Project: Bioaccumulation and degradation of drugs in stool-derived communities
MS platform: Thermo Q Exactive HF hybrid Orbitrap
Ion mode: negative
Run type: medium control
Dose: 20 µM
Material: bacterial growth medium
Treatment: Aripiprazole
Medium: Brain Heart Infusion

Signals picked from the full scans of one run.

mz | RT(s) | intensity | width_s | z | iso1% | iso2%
391.149 | 126 | 2.6e5 | 3 | - | - | -
364.201 | 126 | 2.2e5 | 4 | - | - | -
332.114 | 126 | 1.9e5 | 2 | - | - | -
487.187 | 126 | 1.9e5 | 3 | - | - | -
439.140 | 126 | 1.9e5 | 4 | - | - | -
215.086 | 126 | 1.8e5 | 6 | - | - | -
358.083 | 126 | 1.8e5 | 3 | - | - | -
588.308 | 126 | 1.6e5 | 2 | - | - | -
297.049 | 126 | 1.6e5 | 4 | - | - | -
391.220 | 126 | 1.5e5 | 3 | - | - | -
434.159 | 126 | 1.4e5 | 5 | - | - | -
316.167 | 126 | 1.1e6 | 2 | 1 | 18 | -
442.218 | 126 | 3.9e5 | 4 | 1 | 19 | -
763.372 | 126 | 2.2e5 | 2 | - | - | -
145.991 | 126 | 2.1e5 | 4 | - | - | -
685.361 | 126 | 2.0e5 | 2 | - | - | -
191.001 | 126 | 1.8e5 | 3 | - | - | -
539.268 | 126 | 1.5e5 | 3 | - | - | -
521.211 | 126 | 1.3e5 | 2 | - | - | -
509.237 | 127 | 4.3e5 | 2 | 1 | 30 | -
404.114 | 127 | 2.6e5 | 3 | - | - | -
375.121 | 127 | 1.8e5 | 2 | - | - | -
441.236 | 127 | 1.1e6 | 2 | 1 | 20 | -
234.101 | 127 | 7.1e5 | 2 | - | - | -
61.987 | 127 | 5.5e5 | 4 | - | - | -
493.188 | 127 | 4.9e5 | 2 | - | - | -
527.157 | 127 | 2.8e5 | 2 | - | - | -
264.076 | 127 | 2.0e5 | 2 | - | - | -
501.185 | 127 | 1.9e5 | 2 | - | - | -
303.050 | 127 | 1.8e5 | 2 | - | - | -
125.035 | 127 | 1.5e5 | 3 | - | - | -
495.240 | 127 | 1.4e5 | 2 | - | - | -
405.225 | 127 | 1.5e6 | 3 | 1 | 24 | -
245.114 | 127 | 9.7e5 | 5 | 1 | 12 | -
261.055 | 127 | 6.8e5 | 3 | 1 | 11 | -
671.306 | 127 | 3.2e5 | 3 | 1 | 43 | -
281.126 | 127 | 2.4e5 | 2 | - | - | -
429.218 | 127 | 1.8e5 | 5 | 1 | 31 | -
454.232 | 127 | 1.6e5 | 3 | - | - | -
100.003 | 128 | 2.9e5 | 4 | - | - | -
348.193 | 128 | 2.7e5 | 2 | - | - | -
361.137 | 128 | 2.1e5 | 3 | - | - | -
443.178 | 128 | 1.7e5 | 2 | - | - | -
385.246 | 128 | 1.7e5 | 3 | - | - | -
692.401 | 128 | 1.5e5 | 2 | - | - | -
330.113 | 128 | 1.5e5 | 2 | - | - | -
468.247 | 128 | 1.4e5 | 10 | - | - | -
314.184 | 128 | 1.5e6 | 2 | 1 | 14 | -
342.167 | 128 | 1.1e6 | 3 | 1 | 15 | -
139.984 | 128 | 1.1e6 | 3 | - | - | -
358.181 | 128 | 4.4e5 | 6 | 1 | 19 | -
322.131 | 128 | 3.5e5 | 2 | 1 | 27 | -
203.067 | 128 | 2.9e5 | 6 | - | - | -
412.134 | 128 | 2.8e5 | 3 | - | - | -
392.220 | 128 | 2.2e5 | 4 | - | - | -
302.162 | 128 | 2.0e5 | 2 | - | - | -
440.201 | 128 | 1.8e5 | 4 | - | - | -
587.330 | 128 | 1.4e5 | 3 | 1 | 50 | -
295.112 | 129 | 8.1e5 | 3 | 1 | 17 | -
219.008 | 129 | 4.8e5 | 3 | - | - | -
415.220 | 129 | 1.4e5 | 5 | - | - | -
362.209 | 129 | 1.3e5 | 3 | - | - | -
378.143 | 129 | 6.4e5 | 3 | 1 | 14 | -
526.234 | 129 | 3.2e5 | 3 | - | - | -
195.114 | 129 | 2.0e5 | 2 | - | - | -
437.277 | 130 | 1.1e6 | 5 | 1 | 26 | -
344.146 | 130 | 9.7e5 | 2 | - | - | -
296.100 | 130 | 7.2e5 | 2 | - | - | -
302.151 | 130 | 7.0e5 | 2 | - | - | -
424.184 | 130 | 6.1e5 | 2 | - | - | -
264.088 | 130 | 3.9e5 | 3 | 1 | 21 | -
153.066 | 130 | 3.6e5 | 2 | - | - | -
367.163 | 130 | 3.3e5 | 2 | - | - | -
477.271 | 130 | 2.6e5 | 2 | 1 | 40 | -
333.029 | 130 | 2.6e5 | 2 | - | - | -
397.246 | 130 | 2.6e5 | 7 | - | - | -
309.121 | 130 | 2.3e5 | 2 | - | - | -
215.140 | 130 | 2.2e5 | 2 | - | - | -
536.263 | 130 | 2.2e5 | 2 | - | - | -
317.136 | 130 | 1.9e5 | 3 | - | - | -
678.384 | 130 | 1.7e5 | 3 | 1 | 42 | -
183.092 | 130 | 1.5e5 | 2 | - | - | -
560.321 | 130 | 1.3e5 | 2 | - | - | -
233.168 | 130 | 6.7e5 | 2 | - | - | -
233.043 | 130 | 4.2e5 | 2 | - | - | -
428.202 | 130 | 4.0e5 | 2 | - | - | -
116.928 | 130 | 4.0e5 | 12 | - | - | -
233.090 | 130 | 3.0e5 | 2 | - | - | -
235.111 | 130 | 2.6e5 | 2 | - | - | -
439.209 | 130 | 2.4e5 | 5 | - | - | -
280.083 | 130 | 1.8e5 | 4 | - | - | -
470.214 | 130 | 1.7e5 | 3 | - | - | -
535.278 | 130 | 1.3e5 | 2 | - | - | -
360.196 | 130 | 6.2e5 | 3 | 1 | 19 | -
603.266 | 130 | 3.5e5 | 2 | - | - | -
219.088 | 130 | 3.2e5 | 2 | - | - | -
552.268 | 130 | 2.8e5 | 2 | - | - | -
522.330 | 130 | 2.6e5 | 4 | 1 | 27 | -
343.149 | 130 | 2.3e5 | 3 | - | - | -
579.352 | 130 | 2.2e5 | 2 | - | - | -
383.194 | 130 | 2.1e5 | 5 | - | - | -
431.231 | 130 | 2.1e5 | 4 | - | - | -
399.262 | 130 | 1.9e5 | 3 | - | - | -
443.288 | 130 | 1.8e5 | 3 | - | - | -
197.056 | 130 | 1.7e5 | 4 | - | - | -
255.066 | 131 | 1.6e5 | 2 | - | - | -
151.060 | 131 | 3.7e5 | 4 | - | - | -
205.839 | 132 | 1.5e6 | 2 | - | - | -
201.802 | 132 | 1.5e6 | 6 | - | - | -
207.836 | 132 | 1.3e6 | 2 | - | - | -
350.185 | 132 | 1.3e6 | 4 | - | - | -
116.071 | 132 | 8.5e5 | 17 | - | - | -
193.815 | 132 | 7.5e5 | 6 | - | - | -
228.088 | 132 | 4.7e5 | 3 | - | - | -
209.833 | 132 | 4.2e5 | 2 | - | - | -
473.254 | 132 | 4.2e5 | 3 | - | - | -
412.173 | 132 | 4.0e5 | 3 | - | - | -
486.203 | 132 | 3.8e5 | 2 | - | - | -
396.171 | 132 | 3.5e5 | 3 | - | - | -
133.015 | 132 | 3.3e5 | 3 | - | - | -
253.827 | 132 | 3.1e5 | 2 | - | - | -
258.819 | 132 | 3.0e5 | 2 | - | - | -
419.170 | 132 | 2.8e5 | 2 | - | - | -
205.073 | 132 | 2.8e5 | 2 | - | - | -
219.845 | 132 | 2.7e5 | 3 | - | - | -
172.842 | 132 | 2.7e5 | 3 | - | - | -
262.072 | 132 | 2.7e5 | 3 | - | - | -
125.872 | 132 | 2.6e5 | 3 | - | - | -
370.099 | 132 | 1.9e5 | 5 | - | - | -
227.049 | 132 | 9.1e5 | 3 | - | - | -
197.012 | 132 | 8.0e5 | 5 | - | - | -
162.800 | 132 | 7.8e5 | 3 | - | - | -
380.196 | 132 | 6.8e5 | 2 | - | - | -
80.974 | 132 | 6.4e5 | 2 | - | - | -
96.968 | 132 | 6.2e5 | 3 | - | - | -
324.157 | 132 | 5.4e5 | 6 | - | - | -
352.182 | 132 | 5.1e5 | 4 | - | - | -
98.798 | 132 | 4.3e5 | 2 | - | - | -
302.162 | 132 | 4.0e5 | 2 | - | - | -
426.236 | 132 | 3.9e5 | 2 | - | - | -
246.098 | 132 | 3.7e5 | 8 | - | - | -
98.800 | 132 | 3.5e5 | 2 | - | - | -
192.033 | 132 | 3.5e5 | 2 | - | - | -
290.104 | 132 | 3.4e5 | 3 | - | - | -
221.903 | 132 | 3.4e5 | 2 | - | - | -
197.066 | 132 | 3.2e5 | 3 | - | - | -
315.156 | 132 | 3.1e5 | 3 | - | - | -
201.088 | 132 | 3.1e5 | 4 | - | - | -
301.141 | 132 | 2.9e5 | 3 | - | - | -
333.130 | 132 | 2.8e5 | 4 | - | - | -
284.114 | 132 | 2.5e5 | 2 | - | - | -
293.091 | 132 | 2.5e5 | 3 | - | - | -
295.052 | 132 | 2.4e5 | 2 | - | - | -
401.204 | 132 | 2.4e5 | 3 | - | - | -
268.088 | 132 | 2.3e5 | 3 | - | - | -
353.147 | 132 | 2.2e5 | 2 | - | - | -
382.193 | 132 | 2.2e5 | 3 | - | - | -
257.151 | 132 | 2.2e5 | 3 | - | - | -
376.113 | 132 | 2.1e5 | 2 | - | - | -
151.039 | 132 | 2.0e5 | 2 | - | - | -
462.213 | 132 | 1.9e5 | 1 | - | - | -
232.119 | 132 | 1.8e5 | 1 | - | - | -
241.083 | 132 | 1.8e5 | 4 | - | - | -
498.257 | 132 | 1.7e5 | 6 | - | - | -
386.193 | 132 | 1.6e5 | 4 | - | - | -
394.158 | 132 | 1.6e5 | 2 | - | - | -
162.827 | 132 | 1.6e5 | 3 | - | - | -
411.262 | 132 | 1.5e5 | 3 | - | - | -
281.091 | 132 | 1.5e5 | 2 | - | - | -
459.319 | 132 | 1.5e5 | 3 | - | - | -
435.238 | 132 | 1.5e5 | 4 | - | - | -
353.112 | 132 | 1.3e5 | 4 | - | - | -
402.118 | 133 | 1.4e6 | 2 | - | - | -
180.066 | 133 | 1.4e6 | 2 | - | - | -
302.151 | 133 | 1.3e6 | 2 | 1 | 23 | -
256.119 | 133 | 1.3e6 | 3 | 1 | 13 | -
259.049 | 133 | 1.3e6 | 2 | - | - | -
392.106 | 133 | 1.2e6 | 3 | 1 | 17 | 43
266.092 | 133 | 8.9e5 | 3 | - | - | -
230.114 | 133 | 7.8e5 | 3 | - | - | -
592.291 | 133 | 7.2e5 | 3 | - | - | -
545.283 | 133 | 6.7e5 | 3 | 1 | 26 | -
92.927 | 133 | 6.1e5 | 5 | - | - | -
166.017 | 133 | 6.1e5 | 2 | - | - | -
234.044 | 133 | 5.4e5 | 3 | - | - | -
344.219 | 133 | 5.2e5 | 3 | - | - | -
338.128 | 133 | 5.0e5 | 2 | - | - | -
360.133 | 133 | 4.8e5 | 2 | - | - | -
185.165 | 133 | 4.8e5 | 3 | - | - | -
301.070 | 133 | 4.6e5 | 2 | - | - | -
214.072 | 133 | 4.2e5 | 6 | - | - | -
230.067 | 133 | 4.1e5 | 3 | - | - | -
261.046 | 133 | 4.0e5 | 2 | - | - | -
602.332 | 133 | 3.5e5 | 3 | - | - | -
505.194 | 133 | 3.5e5 | 5 | - | - | -
174.839 | 133 | 3.2e5 | 3 | - | - | -
132.867 | 133 | 3.2e5 | 3 | - | - | -
292.096 | 133 | 3.2e5 | 2 | - | - | -
254.016 | 133 | 3.1e5 | 2 | - | - | -
359.146 | 133 | 3.0e5 | 2 | - | - | -
320.125 | 133 | 3.0e5 | 2 | - | - | -
413.204 | 133 | 2.6e5 | 4 | - | - | -
415.163 | 133 | 2.5e5 | 2 | - | - | -
594.289 | 133 | 2.5e5 | 2 | - | - | -
289.141 | 133 | 2.5e5 | 3 | - | - | -
451.140 | 133 | 2.4e5 | 3 | - | - | -
302.066 | 133 | 2.3e5 | 2 | - | - | -
308.102 | 133 | 2.3e5 | 2 | - | - | -
322.111 | 133 | 2.3e5 | 2 | - | - | -
348.193 | 133 | 2.1e5 | 3 | - | - | -
250.039 | 133 | 1.9e5 | 2 | - | - | -
336.134 | 133 | 1.9e5 | 4 | - | - | -
368.048 | 133 | 1.4e5 | 3 | - | - | -
369.106 | 133 | 1.4e5 | 5 | - | - | -
233.060 | 133 | 1.4e5 | 3 | - | - | -
74.536 | 133 | 1.3e5 | 3 | - | - | -
380.141 | 133 | 1.4e6 | 2 | - | - | -
208.934 | 133 | 1.3e6 | 3 | - | - | -
153.868 | 133 | 1.3e6 | 5 | - | - | -
564.260 | 133 | 1.3e6 | 3 | 1 | 50 | 27
427.220 | 133 | 1.1e6 | 2 | - | - | -
127.025 | 133 | 9.9e5 | 2 | - | - | -
177.040 | 133 | 9.1e5 | 5 | - | - | -
463.197 | 133 | 8.5e5 | 2 | 1 | 19 | 41
687.421 | 133 | 8.0e5 | 3 | 1 | 46 | -
183.015 | 133 | 5.2e5 | 3 | - | - | -
94.924 | 133 | 4.7e5 | 5 | - | - | -
272.125 | 133 | 4.6e5 | 3 | - | - | -
407.113 | 133 | 4.4e5 | 2 | - | - | -
132.946 | 133 | 4.4e5 | 4 | - | - | -
227.033 | 133 | 4.4e5 | 2 | - | - | -
159.845 | 133 | 4.3e5 | 4 | - | - | -
116.017 | 133 | 4.3e5 | 3 | - | - | -
482.299 | 133 | 4.2e5 | 3 | - | - | -
230.153 | 133 | 3.9e5 | 3 | - | - | -
469.230 | 133 | 3.4e5 | 3 | - | - | -
255.035 | 133 | 3.0e5 | 2 | - | - | -
372.157 | 133 | 2.8e5 | 2 | - | - | -
162.830 | 133 | 2.6e5 | 5 | - | - | -
269.037 | 133 | 2.6e5 | 3 | - | - | -
256.130 | 133 | 2.1e5 | 2 | - | - | -
551.284 | 133 | 2.1e5 | 2 | - | - | -
254.151 | 133 | 1.9e5 | 3 | - | - | -
185.031 | 133 | 1.8e5 | 3 | - | - | -
66.283 | 133 | 1.8e5 | 3 | - | - | -
154.868 | 133 | 1.7e5 | 5 | - | - | -
83.529 | 133 | 1.7e5 | 3 | - | - | -
66.284 | 133 | 1.6e5 | 3 | - | - | -
302.561 | 133 | 1.6e5 | 3 | - | - | -
323.125 | 133 | 1.5e5 | 3 | - | - | -
132.071 | 133 | 1.5e5 | 2 | - | - | -
74.535 | 133 | 1.4e5 | 3 | - | - | -
83.530 | 133 | 1.4e5 | 3 | - | - | -
172.061 | 133 | 1.3e5 | 6 | - | - | -
246.044 | 133 | 1.3e5 | 5 | - | - | -
155.865 | 133 | 8.7e5 | 5 | - | - | -
417.218 | 133 | 7.3e5 | 2 | - | - | -
453.195 | 133 | 6.3e5 | 3 | - | - | -
557.332 | 133 | 5.6e5 | 2 | - | - | -
651.326 | 133 | 4.4e5 | 2 | - | - | -
135.894 | 133 | 3.2e5 | 4 | - | - | -
274.141 | 133 | 3.0e5 | 2 | - | - | -
219.008 | 133 | 2.9e5 | 2 | - | - | -
455.192 | 133 | 2.5e5 | 3 | - | - | -
285.076 | 133 | 2.5e5 | 3 | - | - | -
157.862 | 133 | 2.2e5 | 5 | - | - | -
270.146 | 133 | 2.2e5 | 3 | - | - | -
407.207 | 133 | 2.1e5 | 3 | - | - | -
384.169 | 133 | 2.0e5 | 2 | - | - | -
212.033 | 133 | 1.8e5 | 3 | - | - | -
137.071 | 133 | 1.7e5 | 2 | - | - | -
78.958 | 133 | 1.5e5 | 3 | - | - | -
168.832 | 133 | 1.5e5 | 4 | - | - | -
200.092 | 133 | 1.4e5 | 9 | - | - | -
290.139 | 134 | 6.5e5 | 3 | - | - | -
326.115 | 134 | 5.4e5 | 2 | - | - | -
372.144 | 134 | 4.3e5 | 2 | - | - | -
328.113 | 134 | 3.0e5 | 2 | - | - | -
292.136 | 134 | 2.5e5 | 2 | - | - | -
192.066 | 134 | 2.1e5 | 8 | - | - | -
252.942 | 134 | 1.5e5 | 3 | - | - | -
70.945 | 134 | 5.8e5 | 3 | - | - | -
327.135 | 134 | 5.4e5 | 3 | 1 | 19 | -
368.102 | 134 | 5.2e5 | 3 | - | - | -
261.055 | 134 | 4.0e5 | 3 | - | - | -
72.942 | 134 | 3.8e5 | 4 | - | - | -
140.975 | 134 | 3.7e5 | 3 | - | - | -
142.972 | 134 | 3.5e5 | 3 | - | - | -
87.972 | 134 | 3.4e5 | 3 | - | - | -
363.112 | 134 | 2.8e5 | 2 | - | - | -
264.099 | 134 | 2.5e5 | 3 | - | - | -
89.969 | 134 | 2.2e5 | 3 | - | - | -
193.979 | 134 | 1.9e5 | 3 | - | - | -
123.948 | 134 | 1.8e5 | 2 | - | - | -
197.973 | 134 | 1.7e5 | 3 | - | - | -
125.945 | 134 | 1.6e5 | 3 | - | - | -
132.899 | 134 | 1.4e5 | 3 | - | - | -
144.969 | 134 | 1.4e5 | 2 | - | - | -
300.076 | 134 | 1.3e5 | 3 | - | - | -
82.971 | 135 | 1.2e6 | 3 | - | - | -
329.127 | 135 | 1.0e6 | 3 | 1 | 22 | 33
136.891 | 135 | 7.4e5 | 4 | - | - | -
332.126 | 135 | 6.2e5 | 3 | - | - | -
158.045 | 135 | 4.4e5 | 4 | - | - | -
195.976 | 135 | 2.2e5 | 3 | - | - | -
231.044 | 135 | 1.8e5 | 5 | - | - | -
373.177 | 135 | 4.0e5 | 2 | - | - | -
279.099 | 135 | 3.9e5 | 3 | - | - | -
229.095 | 135 | 2.8e5 | 2 | - | - | -
265.084 | 135 | 2.7e5 | 2 | - | - | -
156.847 | 135 | 2.3e5 | 2 | - | - | -
200.067 | 136 | 9.7e5 | 2 | - | - | -
221.024 | 136 | 8.7e5 | 2 | - | - | -
328.094 | 136 | 8.3e5 | 1 | - | - | -
170.057 | 136 | 6.3e5 | 2 | - | - | -
488.262 | 136 | 6.2e5 | 2 | - | - | -
334.177 | 136 | 5.4e5 | 3 | 1 | 25 | -
209.934 | 136 | 2.3e5 | 1 | - | - | -
193.090 | 136 | 1.9e5 | 2 | - | - | -
245.114 | 136 | 1.5e6 | 2 | - | - | -
182.031 | 136 | 1.4e6 | 2 | - | - | -
252.057 | 136 | 1.4e6 | 2 | - | - | -
207.836 | 136 | 1.3e6 | 1 | - | - | -
205.839 | 136 | 1.1e6 | 1 | - | - | -
259.816 | 136 | 1.0e6 | 1 | - | - | -
300.157 | 136 | 9.4e5 | 2 | - | - | -
231.098 | 136 | 8.4e5 | 2 | - | - | -
527.192 | 136 | 7.9e5 | 2 | - | - | -
167.001 | 136 | 7.3e5 | 2 | - | - | -
301.947 | 136 | 7.2e5 | 2 | - | - | -
423.181 | 136 | 6.6e5 | 2 | - | - | -
370.154 | 136 | 6.4e5 | 2 | 1 | 29 | -
442.231 | 136 | 6.2e5 | 2 | - | - | -
362.186 | 136 | 6.1e5 | 2 | - | - | -
320.102 | 136 | 5.4e5 | 2 | - | - | -
152.002 | 136 | 5.3e5 | 2 | - | - | -
247.049 | 136 | 5.2e5 | 1 | - | - | -
228.037 | 136 | 4.6e5 | 2 | - | - | -
330.167 | 136 | 4.6e5 | 2 | - | - | -
209.834 | 136 | 4.5e5 | 2 | - | - | -
425.193 | 136 | 4.1e5 | 2 | - | - | -
112.040 | 136 | 4.1e5 | 2 | - | - | -
319.094 | 136 | 4.0e5 | 2 | - | - | -
247.076 | 136 | 4.0e5 | 1 | - | - | -
491.215 | 136 | 3.9e5 | 2 | - | - | -
483.246 | 136 | 3.9e5 | 2 | - | - | -
309.110 | 136 | 3.8e5 | 2 | - | - | -
239.044 | 136 | 3.7e5 | 2 | - | - | -
257.114 | 136 | 3.7e5 | 2 | - | - | -
462.246 | 136 | 3.5e5 | 2 | - | - | -
245.078 | 136 | 3.4e5 | 2 | - | - | -
164.875 | 136 | 3.4e5 | 2 | - | - | -
212.056 | 136 | 3.4e5 | 2 | - | - | -
449.181 | 136 | 3.1e5 | 2 | - | - | -
498.223 | 136 | 3.0e5 | 2 | - | - | -
196.811 | 136 | 3.0e5 | 2 | - | - | -
322.118 | 136 | 2.9e5 | 2 | - | - | -
413.205 | 136 | 2.9e5 | 2 | - | - | -
247.039 | 136 | 2.8e5 | 2 | - | - | -
252.112 | 136 | 2.7e5 | 2 | - | - | -
415.202 | 136 | 2.7e5 | 4 | - | - | -
275.125 | 136 | 2.7e5 | 2 | - | - | -
183.082 | 136 | 2.7e5 | 5 | - | - | -
199.108 | 136 | 2.7e5 | 2 | - | - | -
229.083 | 136 | 2.6e5 | 3 | - | - | -
221.903 | 136 | 2.6e5 | 1 | - | - | -
213.017 | 136 | 2.5e5 | 1 | - | - | -
217.083 | 136 | 2.4e5 | 5 | - | - | -
386.157 | 136 | 2.4e5 | 2 | - | - | -
285.000 | 136 | 2.3e5 | 2 | - | - | -
256.059 | 136 | 2.2e5 | 2 | - | - | -
146.045 | 136 | 2.2e5 | 4 | - | - | -
506.273 | 136 | 2.1e5 | 2 | - | - | -
322.098 | 136 | 2.0e5 | 3 | - | - | -
225.088 | 136 | 1.9e5 | 2 | - | - | -
195.861 | 136 | 1.8e5 | 2 | - | - | -
241.119 | 136 | 1.8e5 | 6 | - | - | -
301.151 | 136 | 1.7e5 | 2 | - | - | -
443.288 | 136 | 1.7e5 | 3 | - | - | -
414.180 | 136 | 1.7e5 | 4 | - | - | -
466.231 | 136 | 6.4e5 | 2 | - | - | -
215.067 | 136 | 5.6e5 | 2 | - | - | -
316.151 | 136 | 5.5e5 | 2 | - | - | -
407.152 | 136 | 5.4e5 | 2 | - | - | -
495.205 | 136 | 4.6e5 | 2 | - | - | -
457.163 | 136 | 4.5e5 | 2 | - | - | -
352.128 | 136 | 4.1e5 | 2 | - | - | -
239.059 | 136 | 3.8e5 | 2 | - | - | -
231.931 | 136 | 3.6e5 | 2 | - | - | -
228.088 | 136 | 3.0e5 | 2 | - | - | -
360.178 | 136 | 2.7e5 | 2 | - | - | -
267.010 | 136 | 2.0e5 | 2 | - | - | -
299.016 | 136 | 1.7e5 | 6 | - | - | -
479.264 | 136 | 1.4e5 | 7 | - | - | -
330.204 | 137 | 1.3e6 | 3 | 1 | 19 | -
314.209 | 137 | 1.3e6 | 2 | - | - | -
338.167 | 137 | 7.5e5 | 2 | - | - | -
293.139 | 137 | 3.6e5 | 2 | - | - | -
95.807 | 137 | 3.5e5 | 2 | - | - | -
95.809 | 137 | 2.7e5 | 2 | - | - | -
